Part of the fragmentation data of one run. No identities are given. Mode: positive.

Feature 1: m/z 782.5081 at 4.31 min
184.073 (8), 203.142 (11), 217.158 (19), 219.174 (100), 260.164 (42), 303.168 (11), 346.173 (14), 564.341 (7), 782.498 (4)

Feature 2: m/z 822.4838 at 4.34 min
152.006 (4), 164.006 (13), 203.143 (9), 219.174 (63), 241.155 (5), 245.151 (2), 256.167 (2), 270.183 (3), 282.146 (6), 325.151 (10), 368.157 (18), 370.174 (3), 386.167 (5), 586.323 (8), 822.487 (100)

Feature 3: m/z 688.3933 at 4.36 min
137.059 (4), 147.080 (7), 163.111 (76), 179.107 (23), 203.142 (4), 219.150 (4), 219.174 (100)

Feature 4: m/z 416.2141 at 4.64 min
89.060 (4), 119.086 (100), 120.089 (59), 207.244 (27)

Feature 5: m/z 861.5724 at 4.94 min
69.070 (4), 97.065 (20), 163.111 (5), 205.159 (23), 206.908 (9), 206.932 (11), 219.174 (100), 334.175 (10), 552.341 (23), 770.509 (4)

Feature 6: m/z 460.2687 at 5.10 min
68.084 (3), 119.086 (100), 135.080 (24), 207.254 (7), 415.209 (15)

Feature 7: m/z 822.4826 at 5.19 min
152.006 (3), 184.073 (6), 201.088 (3), 203.143 (12), 215.161 (3), 219.174 (70), 320.233 (3), 336.216 (3), 386.167 (39), 604.336 (5), 822.487 (100)

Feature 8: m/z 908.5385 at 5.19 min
203.143 (8), 207.042 (15), 207.066 (26), 209.191 (5), 216.098 (5), 219.174 (90), 384.153 (18), 404.200 (6), 472.205 (37), 602.319 (9), 690.371 (10), 867.141 (5), 908.538 (100)

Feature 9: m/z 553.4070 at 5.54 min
132.135 (6), 150.982 (6), 206.774 (34), 206.798 (21), 221.766 (7), 242.163 (6), 398.355 (6), 524.284 (7), 553.406 (100)

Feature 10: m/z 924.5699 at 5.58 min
203.141 (5), 219.174 (86), 280.014 (5), 328.089 (10), 356.156 (6), 384.154 (6), 420.515 (5), 475.315 (5), 488.234 (32), 669.192 (6), 680.971 (6), 684.393 (6), 706.401 (11), 869.135 (7), 924.566 (100)

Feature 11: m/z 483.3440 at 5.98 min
116.996 (5), 206.761 (23), 206.785 (19), 219.077 (5), 483.345 (100)

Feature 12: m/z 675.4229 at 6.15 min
86.097 (16), 125.000 (8), 184.073 (100), 185.076 (32), 186.077 (11), 207.054 (16), 675.423 (28)

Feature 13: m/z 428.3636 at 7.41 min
136.088 (6), 164.083 (49), 165.091 (97), 205.122 (6), 206.771 (46), 428.364 (100)

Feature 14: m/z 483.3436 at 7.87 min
95.005 (7), 206.771 (15), 209.797 (6), 483.342 (100)

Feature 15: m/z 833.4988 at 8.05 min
86.097 (49), 125.000 (12), 146.981 (22), 184.073 (100), 185.077 (30), 186.077 (18), 514.458 (65), 638.447 (15), 697.525 (71)

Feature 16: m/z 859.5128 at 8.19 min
71.074 (4), 86.097 (28), 146.981 (35), 184.073 (19), 444.105 (3), 540.473 (100), 584.539 (4), 664.469 (24), 723.539 (90)

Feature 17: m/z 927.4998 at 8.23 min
65.912 (4), 86.097 (22), 146.981 (23), 207.137 (5), 540.475 (59), 547.895 (5), 664.468 (29), 723.540 (100), 875.764 (6)

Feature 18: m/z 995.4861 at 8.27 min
86.097 (29), 89.991 (5), 146.981 (21), 207.948 (13), 207.969 (11), 325.000 (5), 442.491 (6), 540.474 (60), 664.468 (24), 723.539 (100)

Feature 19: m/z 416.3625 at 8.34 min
96.994 (3), 119.086 (37), 120.089 (18), 150.067 (29), 151.075 (84), 164.084 (4), 191.106 (25), 205.120 (3), 416.363 (100)

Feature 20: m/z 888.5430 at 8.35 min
86.097 (9), 124.937 (7), 146.982 (13), 159.162 (7), 168.963 (11), 201.145 (7), 215.898 (6), 228.037 (9), 353.787 (7), 481.212 (6), 540.472 (12), 642.422 (100), 723.536 (9)

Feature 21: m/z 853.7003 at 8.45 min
86.096 (6), 184.072 (11), 207.084 (8), 207.108 (19), 438.346 (100), 598.571 (4), 853.696 (21)

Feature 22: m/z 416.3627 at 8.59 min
119.085 (75), 120.089 (43), 150.066 (17), 151.075 (100), 191.105 (21), 416.364 (92)

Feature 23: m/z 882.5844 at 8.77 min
86.097 (17), 125.000 (6), 184.073 (100), 882.593 (90)

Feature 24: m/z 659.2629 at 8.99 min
89.921 (5), 206.787 (24), 206.811 (25), 319.717 (6), 486.741 (6), 496.457 (6), 659.265 (100)

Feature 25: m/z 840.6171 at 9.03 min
86.097 (17), 125.000 (4), 184.073 (100), 303.667 (3), 782.565 (16)

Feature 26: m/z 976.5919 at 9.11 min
86.097 (20), 125.000 (6), 184.073 (100), 782.571 (35)

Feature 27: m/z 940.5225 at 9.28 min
86.097 (37), 146.981 (82), 213.841 (7), 266.936 (6), 430.191 (6), 478.368 (6), 621.484 (20), 758.443 (6), 804.545 (100)

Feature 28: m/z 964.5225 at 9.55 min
86.097 (24), 95.086 (4), 146.981 (43), 171.211 (3), 645.481 (57), 769.476 (12), 828.550 (100)

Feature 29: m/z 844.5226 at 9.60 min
71.074 (6), 86.097 (90), 162.956 (26), 184.073 (47), 205.986 (4), 217.954 (4), 222.138 (5), 321.810 (4), 785.445 (44), 844.523 (100)

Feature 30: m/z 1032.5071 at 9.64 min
86.097 (21), 146.981 (28), 623.498 (4), 645.484 (55), 694.136 (3), 769.473 (11), 828.549 (100), 896.537 (5)

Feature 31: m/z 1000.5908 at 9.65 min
86.097 (15), 125.000 (3), 184.073 (100), 806.566 (31)

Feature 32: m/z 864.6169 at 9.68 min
86.097 (24), 125.000 (4), 138.067 (3), 139.998 (4), 184.073 (100), 357.898 (4), 806.567 (15)

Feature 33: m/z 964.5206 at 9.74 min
67.055 (3), 71.073 (3), 86.097 (36), 146.981 (50), 623.502 (7), 645.484 (54), 769.478 (14), 828.549 (100)

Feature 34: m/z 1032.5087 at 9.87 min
86.097 (24), 103.905 (5), 146.981 (37), 349.740 (5), 623.501 (5), 645.484 (50), 769.471 (17), 828.551 (100), 896.515 (5)

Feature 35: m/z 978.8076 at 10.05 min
206.813 (17), 469.328 (28), 532.468 (100)

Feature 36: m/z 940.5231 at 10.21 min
81.070 (4), 86.097 (44), 91.054 (4), 95.086 (5), 109.101 (4), 146.981 (63), 313.275 (5), 328.791 (3), 599.498 (4), 621.485 (57), 745.474 (10), 752.996 (3), 804.550 (100)

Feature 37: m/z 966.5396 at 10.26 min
86.097 (33), 146.981 (56), 207.245 (23), 316.199 (4), 469.670 (4), 625.511 (7), 642.106 (5), 647.498 (38), 709.498 (4), 771.486 (5), 804.546 (7), 830.566 (100), 966.546 (5)

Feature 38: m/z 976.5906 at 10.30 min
86.097 (17), 125.000 (8), 184.073 (100), 782.566 (29)

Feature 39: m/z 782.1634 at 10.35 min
86.097 (13), 125.000 (7), 184.073 (100)

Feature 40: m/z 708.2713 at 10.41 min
60.081 (4), 86.097 (20), 87.100 (11), 104.107 (3), 125.000 (6), 184.073 (100), 185.076 (42), 186.077 (45), 187.081 (14)

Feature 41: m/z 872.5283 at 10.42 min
86.097 (39), 97.920 (5), 100.078 (5), 146.982 (68), 215.867 (5), 313.272 (7), 489.232 (5), 599.500 (6), 621.484 (49), 804.549 (100)

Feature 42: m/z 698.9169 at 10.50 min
82.065 (3), 252.268 (14), 264.268 (100), 518.490 (28), 520.501 (3), 536.500 (4), 600.082 (3)

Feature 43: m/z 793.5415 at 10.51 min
60.081 (4), 71.074 (5), 86.097 (43), 87.100 (4), 125.000 (11), 146.982 (20), 184.073 (100), 185.077 (22), 186.078 (13), 542.490 (57), 666.480 (11), 725.555 (59)

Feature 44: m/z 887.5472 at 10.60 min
86.097 (39), 135.173 (4), 146.981 (37), 179.966 (4), 184.072 (5), 249.873 (4), 308.292 (4), 568.508 (78), 692.495 (28), 751.568 (100)

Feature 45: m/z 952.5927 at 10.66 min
86.097 (13), 125.000 (8), 184.073 (100), 758.568 (31)

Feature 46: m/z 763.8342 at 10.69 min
60.081 (4), 86.097 (30), 87.100 (10), 125.000 (12), 127.004 (3), 184.073 (100), 185.076 (49), 186.077 (69), 187.081 (17), 188.081 (5)

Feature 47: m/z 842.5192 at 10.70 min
86.097 (53), 104.107 (4), 125.000 (14), 146.981 (10), 163.015 (5), 184.073 (100), 478.330 (4), 502.330 (5), 842.515 (19)

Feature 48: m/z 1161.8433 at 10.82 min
86.097 (31), 125.000 (14), 146.981 (32), 184.073 (100), 185.076 (3), 597.481 (7), 598.484 (8), 758.565 (10), 780.548 (22), 781.551 (20), 782.556 (8), 783.556 (4), 806.571 (6)

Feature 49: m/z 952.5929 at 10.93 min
86.097 (12), 125.000 (7), 184.073 (100), 206.979 (13), 758.565 (29)

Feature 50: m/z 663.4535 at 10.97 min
57.071 (23), 200.197 (4), 251.045 (4), 266.103 (4), 327.077 (52), 383.141 (47), 439.202 (59), 446.345 (3), 495.265 (100), 551.327 (25), 607.387 (39), 663.450 (37)

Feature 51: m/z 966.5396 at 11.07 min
86.097 (22), 87.091 (3), 105.070 (3), 127.995 (3), 146.054 (3), 146.981 (41), 436.767 (3), 550.380 (3), 647.497 (48), 672.825 (3), 771.492 (5), 830.566 (100)

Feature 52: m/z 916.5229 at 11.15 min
81.070 (3), 86.097 (26), 95.086 (4), 146.981 (59), 575.499 (12), 597.487 (28), 721.472 (7), 780.549 (100)

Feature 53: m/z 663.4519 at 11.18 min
57.071 (10), 327.077 (40), 383.140 (39), 439.202 (57), 495.264 (100), 551.328 (27), 607.389 (42), 663.450 (32)

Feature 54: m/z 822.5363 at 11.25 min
86.097 (35), 125.000 (10), 162.955 (8), 184.073 (100), 763.463 (8), 822.539 (21)

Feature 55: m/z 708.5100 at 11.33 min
57.071 (4), 60.081 (4), 86.097 (17), 87.100 (6), 125.000 (11), 184.073 (100), 185.076 (46), 186.077 (36), 187.080 (4), 327.077 (10), 383.140 (18), 439.202 (18), 495.264 (42), 551.326 (14), 607.387 (8), 663.451 (28)

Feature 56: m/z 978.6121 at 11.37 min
86.097 (14), 124.999 (9), 184.073 (100), 784.582 (25)

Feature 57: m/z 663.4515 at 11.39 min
57.071 (14), 251.045 (4), 327.077 (50), 383.140 (45), 439.202 (55), 495.265 (100), 551.327 (26), 607.390 (31), 663.452 (27)

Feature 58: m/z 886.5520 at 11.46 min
86.097 (37), 125.000 (11), 146.981 (33), 184.073 (100), 283.017 (4), 635.496 (29), 818.566 (36)

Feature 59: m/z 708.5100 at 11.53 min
57.071 (10), 327.077 (26), 383.140 (41), 439.203 (50), 495.265 (100), 551.327 (42), 607.390 (27), 663.452 (78), 708.508 (14)

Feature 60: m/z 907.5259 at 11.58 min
206.811 (5), 206.835 (17), 268.978 (3), 286.990 (100), 305.000 (4), 461.203 (6), 465.233 (4), 907.528 (49)

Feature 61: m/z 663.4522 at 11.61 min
57.070 (15), 327.077 (50), 383.139 (46), 439.202 (58), 495.265 (100), 551.327 (29), 607.390 (42), 663.452 (37)

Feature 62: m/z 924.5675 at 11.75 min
67.055 (3), 71.073 (5), 86.097 (31), 146.981 (49), 651.527 (7), 673.515 (54), 797.502 (8), 856.580 (100)

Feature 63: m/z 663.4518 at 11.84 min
57.071 (12), 327.077 (50), 383.139 (45), 439.202 (58), 495.265 (100), 495.340 (5), 551.327 (33), 607.389 (39), 663.450 (35)

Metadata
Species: Homo sapiens
MS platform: Q-Exactive HF
Study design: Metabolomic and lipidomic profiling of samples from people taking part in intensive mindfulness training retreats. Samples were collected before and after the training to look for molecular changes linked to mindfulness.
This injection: treatment: after mindfulness training; time: after training
Project: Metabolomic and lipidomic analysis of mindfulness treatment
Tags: Metabolomics, lipidomics, LC-MS, mindfulness meditation
